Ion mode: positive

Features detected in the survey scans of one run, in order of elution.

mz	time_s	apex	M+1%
285.007	52	3.6e1	-
203.046	52	3.9e1	-
118.084	53	5.7e1	-
249.029	53	4.7e1	-
204.083	56	2.7e1	-
115.034	56	2.1e1	-
271.074	57	6.2e1	-
690.183	57	5.7e1	-
441.096	57	5.5e1	-
136.059	57	5.0e1	-
1080.236	57	3.3e1	-
219.097	57	2.9e1	-
696.201	57	5.5e1	-
217.127	57	4.9e1	-
697.213	57	3.6e1	-
414.043	57	3.5e1	-
1081.268	57	2.5e1	-
726.195	57	2.4e1	-
149.063	57	1.9e1	-
525.656	58	3.3e1	-
354.095	58	3.3e1	-
777.109	58	3.7e1	-
414.035	58	2.6e1	-
133.058	58	2.2e1	-
275.985	59	5.2e1	-
838.128	59	2.3e1	-
1139.229	59	2.2e1	-
531.044	59	5.2e1	-
102.057	59	2.2e1	-
500.110	60	1.1e1	-
460.196	60	5.4e1	-
463.058	60	2.7e1	-
337.065	60	2.4e1	-
163.053	60	1.2e1	-
477.165	61	2.1e1	-
495.007	61	4.1e1	-
397.034	61	2.6e1	-
368.001	61	2.2e1	-
145.050	62	1.9e1	-
629.933	62	1.2e1	-
